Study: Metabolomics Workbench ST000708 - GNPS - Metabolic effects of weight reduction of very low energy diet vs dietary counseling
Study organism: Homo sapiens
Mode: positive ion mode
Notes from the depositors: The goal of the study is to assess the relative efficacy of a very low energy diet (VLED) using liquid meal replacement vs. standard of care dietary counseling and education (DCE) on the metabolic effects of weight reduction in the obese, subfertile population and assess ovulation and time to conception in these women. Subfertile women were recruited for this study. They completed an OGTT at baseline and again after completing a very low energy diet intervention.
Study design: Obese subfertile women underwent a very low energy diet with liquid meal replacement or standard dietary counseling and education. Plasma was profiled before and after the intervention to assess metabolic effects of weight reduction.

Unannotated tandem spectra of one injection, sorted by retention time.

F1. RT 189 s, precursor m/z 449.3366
```text
	x=59.0627 | rel=0.585
	x=104.9919 | rel=0.025
	x=117.0110 | rel=0.028
	x=147.0208 | rel=0.035
	x=165.0284 | rel=0.022
	x=213.0086 | rel=0.026
	x=243.0188 | rel=0.088
	x=315.2336 | rel=0.032
	x=361.1083 | rel=0.020
	x=367.2819 | rel=0.315
	x=389.2577 | rel=0.199
	x=417.1631 | rel=0.052
	x=431.3647 | rel=0.016
	x=449.3405 | rel=1.000
```

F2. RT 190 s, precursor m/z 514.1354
```text
	x=135.0616 | rel=0.397
	x=197.0774 | rel=0.190
	x=324.9840 | rel=0.143
	x=329.0125 | rel=0.065
	x=341.0206 | rel=0.295
	x=386.9892 | rel=0.038
	x=403.0345 | rel=1.000
	x=403.0822 | rel=0.024
	x=419.0642 | rel=0.282
	x=419.0852 | rel=0.033
	x=465.0641 | rel=0.024
	x=479.1003 | rel=0.400
	x=497.1170 | rel=0.148
	x=514.1409 | rel=0.251
```

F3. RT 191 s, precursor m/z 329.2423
```text
	x=72.0908 | rel=0.014
	x=80.9735 | rel=0.015
	x=80.9808 | rel=0.015
	x=98.9845 | rel=0.511
	x=100.9883 | rel=0.022
	x=174.9891 | rel=0.176
	x=176.9879 | rel=0.147
	x=251.0049 | rel=0.025
	x=252.9975 | rel=0.238
	x=253.0204 | rel=0.043
	x=270.1445 | rel=0.027
	x=329.2425 | rel=1.000
```

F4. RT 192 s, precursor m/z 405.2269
```text
	x=71.0883 | rel=0.056
	x=95.0832 | rel=0.032
	x=207.1770 | rel=0.096
	x=279.2440 | rel=0.222
	x=323.2295 | rel=0.682
	x=327.2901 | rel=0.581
	x=345.2375 | rel=0.123
	x=345.3010 | rel=0.185
	x=405.2267 | rel=1.000
```

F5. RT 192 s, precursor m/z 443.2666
```text
	x=309.2088 | rel=0.367
	x=323.2253 | rel=1.000
	x=383.2480 | rel=0.197
	x=383.2813 | rel=0.054
	x=443.2670 | rel=0.294
```

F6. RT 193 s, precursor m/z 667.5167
```text
	x=309.2101 | rel=0.240
	x=323.2229 | rel=0.254
	x=327.2259 | rel=0.010
	x=353.2322 | rel=0.009
	x=365.2414 | rel=0.008
	x=383.2424 | rel=0.051
	x=607.4984 | rel=0.173
	x=665.3859 | rel=0.008
	x=665.4321 | rel=0.007
	x=667.5161 | rel=1.000
```

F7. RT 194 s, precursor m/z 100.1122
```text
	x=53.0410 | rel=0.038
	x=55.0572 | rel=1.000
	x=58.0679 | rel=0.026
	x=79.0598 | rel=0.022
	x=83.0867 | rel=0.851
	x=100.1138 | rel=0.822
```

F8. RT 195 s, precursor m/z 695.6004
```text
	x=329.2433 | rel=0.059
	x=350.3087 | rel=0.092
	x=350.9880 | rel=0.025
	x=351.3078 | rel=1.000
	x=355.2155 | rel=0.032
	x=580.5226 | rel=0.126
	x=580.5436 | rel=0.032
	x=580.5546 | rel=0.029
	x=635.4392 | rel=0.149
	x=635.4752 | rel=0.030
	x=635.4958 | rel=0.076
	x=695.6017 | rel=0.371
```

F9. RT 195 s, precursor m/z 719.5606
```text
	x=184.0771 | rel=0.053
	x=329.2442 | rel=0.210
	x=413.2686 | rel=1.000
	x=413.3117 | rel=0.053
```

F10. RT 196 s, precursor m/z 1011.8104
```text
	x=621.5024 | rel=0.123
	x=667.5145 | rel=0.527
	x=667.5394 | rel=0.413
	x=667.5814 | rel=0.064
	x=727.4406 | rel=0.199
	x=727.4767 | rel=0.133
	x=929.7358 | rel=0.375
	x=951.7094 | rel=0.758
	x=951.7424 | rel=0.152
	x=951.7855 | rel=0.607
	x=962.5515 | rel=0.305
	x=1011.8005 | rel=1.000
```

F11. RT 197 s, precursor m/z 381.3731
```text
	x=127.0938 | rel=0.028
	x=172.9428 | rel=0.193
	x=177.1743 | rel=0.033
	x=179.0967 | rel=0.131
	x=209.1835 | rel=0.106
	x=241.2257 | rel=0.076
	x=252.0431 | rel=0.039
	x=323.2243 | rel=1.000
	x=363.3537 | rel=0.373
	x=364.3168 | rel=0.187
	x=381.3712 | rel=0.485
```

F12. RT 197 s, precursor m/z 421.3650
```text
	x=149.0210 | rel=0.011
	x=198.9572 | rel=0.037
	x=256.9994 | rel=0.045
	x=301.0009 | rel=0.045
	x=338.2123 | rel=0.032
	x=339.2020 | rel=0.032
	x=386.3150 | rel=0.034
	x=421.3614 | rel=1.000
```

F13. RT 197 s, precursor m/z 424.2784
```text
	x=237.1471 | rel=0.024
	x=239.1401 | rel=0.071
	x=239.1493 | rel=0.024
	x=323.2250 | rel=1.000
	x=325.2910 | rel=0.028
	x=383.2529 | rel=0.120
	x=383.2809 | rel=0.240
	x=407.3127 | rel=0.124
	x=407.3441 | rel=0.124
	x=424.2825 | rel=0.126
```

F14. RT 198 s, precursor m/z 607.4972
```text
	x=217.1020 | rel=0.080
	x=323.2237 | rel=0.389
	x=323.2406 | rel=0.097
	x=431.3967 | rel=0.037
	x=508.1729 | rel=0.122
	x=547.2422 | rel=0.042
	x=572.4983 | rel=0.129
	x=607.5005 | rel=1.000
```

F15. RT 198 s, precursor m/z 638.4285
```text
	x=59.0627 | rel=0.170
	x=165.0291 | rel=0.007
	x=184.0711 | rel=0.006
	x=354.1781 | rel=0.011
	x=354.1867 | rel=0.013
	x=575.4094 | rel=0.020
	x=578.2072 | rel=0.027
	x=582.2775 | rel=0.014
	x=636.4083 | rel=0.011
	x=638.4234 | rel=1.000
```

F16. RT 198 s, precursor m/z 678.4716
```text
	x=184.0734 | rel=0.285
	x=392.0410 | rel=0.007
	x=618.3138 | rel=0.017
	x=678.4669 | rel=1.000
```

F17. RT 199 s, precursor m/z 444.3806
```text
	x=59.0636 | rel=0.504
	x=185.1234 | rel=0.052
	x=315.1841 | rel=0.216
	x=323.2214 | rel=0.184
	x=324.2290 | rel=0.909
	x=363.3629 | rel=0.145
	x=381.3733 | rel=0.163
	x=384.2467 | rel=0.223
	x=409.3549 | rel=0.046
	x=409.3770 | rel=0.069
	x=427.2484 | rel=0.055
	x=427.3055 | rel=0.212
	x=427.3322 | rel=0.086
	x=444.3745 | rel=1.000
```

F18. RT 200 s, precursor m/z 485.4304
```text
	x=83.0869 | rel=0.080
	x=100.1127 | rel=0.559
	x=208.0289 | rel=0.034
	x=274.2701 | rel=0.033
	x=283.0450 | rel=0.068
	x=323.2182 | rel=0.066
	x=323.2360 | rel=0.057
	x=324.2343 | rel=0.182
	x=326.2838 | rel=0.128
	x=384.2505 | rel=0.046
	x=384.3000 | rel=0.053
	x=425.3237 | rel=0.042
	x=432.3956 | rel=0.028
	x=485.4305 | rel=1.000
```

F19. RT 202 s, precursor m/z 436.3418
```text
	x=71.0864 | rel=0.029
	x=113.1349 | rel=0.085
	x=121.0292 | rel=0.032
	x=149.0222 | rel=0.728
	x=167.0336 | rel=0.081
	x=167.0471 | rel=0.044
	x=213.9339 | rel=0.032
	x=261.1491 | rel=0.125
	x=279.1531 | rel=0.057
	x=279.1696 | rel=0.049
	x=391.2825 | rel=0.643
	x=419.2985 | rel=0.115
	x=419.3176 | rel=0.081
	x=436.3457 | rel=1.000
```

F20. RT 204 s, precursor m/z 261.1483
```text
	x=98.9750 | rel=1.000
	x=99.9784 | rel=0.238
	x=139.0026 | rel=0.096
	x=140.0006 | rel=0.257
	x=140.9658 | rel=0.109
	x=141.0048 | rel=0.358
	x=141.0415 | rel=0.325
	x=158.9931 | rel=0.123
	x=159.0350 | rel=0.323
	x=160.0037 | rel=0.191
	x=201.0601 | rel=0.102
	x=201.0931 | rel=0.225
	x=220.0617 | rel=0.091
	x=220.0961 | rel=0.213
```

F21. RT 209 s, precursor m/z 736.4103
```text
	x=100.1116 | rel=0.285
	x=219.1748 | rel=0.100
	x=220.1780 | rel=0.182
	x=267.0019 | rel=0.078
	x=413.2726 | rel=0.145
	x=539.3818 | rel=0.055
	x=637.3476 | rel=1.000
	x=651.3470 | rel=0.091
	x=674.3976 | rel=0.123
	x=676.3434 | rel=0.185
```

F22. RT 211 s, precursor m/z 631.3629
```text
	x=100.1118 | rel=0.026
	x=119.0854 | rel=0.025
	x=163.1096 | rel=0.013
	x=203.1434 | rel=0.014
	x=219.1733 | rel=0.602
	x=398.2032 | rel=0.015
	x=531.2747 | rel=0.032
	x=532.2748 | rel=0.129
	x=571.2492 | rel=0.017
	x=571.4039 | rel=0.032
	x=599.4657 | rel=0.013
	x=631.3691 | rel=1.000
```

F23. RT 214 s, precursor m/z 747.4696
```text
	x=276.0963 | rel=0.070
	x=382.1388 | rel=0.044
	x=400.1472 | rel=0.055
	x=438.2039 | rel=0.050
	x=456.2134 | rel=0.033
	x=506.1920 | rel=0.508
	x=562.2515 | rel=0.373
	x=600.3078 | rel=0.040
	x=618.3142 | rel=1.000
	x=674.3812 | rel=0.375
	x=687.3225 | rel=0.036
	x=729.5225 | rel=0.260
	x=730.4385 | rel=0.223
	x=747.4711 | rel=0.512
```

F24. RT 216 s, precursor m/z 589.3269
```text
	x=59.0630 | rel=0.148
	x=201.1147 | rel=0.023
	x=313.2397 | rel=0.036
	x=314.2362 | rel=0.074
	x=327.9661 | rel=0.066
	x=416.0294 | rel=0.114
	x=478.0187 | rel=0.011
	x=478.0581 | rel=0.048
	x=482.0821 | rel=0.022
	x=554.1172 | rel=0.024
	x=572.0787 | rel=0.012
	x=572.3995 | rel=0.012
	x=572.4341 | rel=0.035
	x=589.3262 | rel=1.000
```

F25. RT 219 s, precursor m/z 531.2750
```text
	x=119.0856 | rel=0.339
	x=133.0636 | rel=0.065
	x=235.1539 | rel=0.056
	x=243.0956 | rel=0.025
	x=307.1243 | rel=0.028
	x=351.2588 | rel=0.026
	x=351.2732 | rel=0.049
	x=397.1902 | rel=0.055
	x=397.2055 | rel=0.032
	x=411.1842 | rel=0.037
	x=471.3418 | rel=0.040
	x=515.1147 | rel=0.041
	x=515.1358 | rel=0.031
	x=531.2762 | rel=1.000
```

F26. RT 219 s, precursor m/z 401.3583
```text
	x=57.0702 | rel=0.045
	x=67.0560 | rel=0.110
	x=81.0712 | rel=0.074
	x=88.1132 | rel=0.057
	x=107.0888 | rel=0.047
	x=109.1008 | rel=0.855
	x=127.1103 | rel=0.138
	x=177.1255 | rel=0.088
	x=239.2398 | rel=0.079
	x=341.0990 | rel=0.143
	x=365.3411 | rel=0.582
	x=382.1346 | rel=0.040
	x=383.2142 | rel=0.040
	x=383.3513 | rel=1.000
```

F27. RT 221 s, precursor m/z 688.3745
```text
	x=105.0710 | rel=0.147
	x=245.0975 | rel=0.072
	x=285.1700 | rel=0.156
	x=391.2834 | rel=0.210
	x=413.2147 | rel=0.072
	x=431.2258 | rel=0.328
	x=511.2591 | rel=0.096
	x=533.2656 | rel=0.098
	x=549.2602 | rel=0.115
	x=551.2844 | rel=0.403
	x=568.2242 | rel=0.097
	x=671.3179 | rel=0.229
	x=671.3434 | rel=0.607
	x=688.3646 | rel=1.000
```

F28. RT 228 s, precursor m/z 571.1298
```text
	x=135.0608 | rel=0.142
	x=319.1956 | rel=0.087
	x=326.9604 | rel=0.235
	x=386.8926 | rel=0.064
	x=401.9907 | rel=0.130
	x=413.2734 | rel=1.000
	x=415.0376 | rel=0.281
	x=420.9054 | rel=0.050
	x=450.8858 | rel=0.069
	x=466.9389 | rel=0.053
	x=477.0499 | rel=0.444
	x=517.4391 | rel=0.055
	x=553.0496 | rel=0.057
	x=553.1010 | rel=0.172
```

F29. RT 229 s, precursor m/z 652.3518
```text
	x=354.1909 | rel=0.034
	x=467.1501 | rel=0.029
	x=478.9957 | rel=0.059
	x=523.2042 | rel=0.083
	x=532.3083 | rel=0.021
	x=541.0139 | rel=0.073
	x=557.0458 | rel=0.048
	x=579.2612 | rel=0.231
	x=592.2177 | rel=0.022
	x=617.1009 | rel=0.022
	x=635.1191 | rel=0.051
	x=635.3192 | rel=1.000
	x=635.3605 | rel=0.170
	x=652.3531 | rel=0.155
```

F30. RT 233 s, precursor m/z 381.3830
```text
	x=88.1139 | rel=0.458
	x=113.1190 | rel=0.148
	x=172.9403 | rel=0.551
	x=200.9718 | rel=0.593
	x=216.9350 | rel=0.206
	x=232.9960 | rel=0.426
	x=260.9620 | rel=0.451
	x=261.0254 | rel=0.676
	x=282.1584 | rel=0.469
	x=320.9912 | rel=1.000
	x=322.1871 | rel=0.501
	x=323.2508 | rel=0.376
	x=336.3286 | rel=0.256
	x=381.3845 | rel=0.908
```
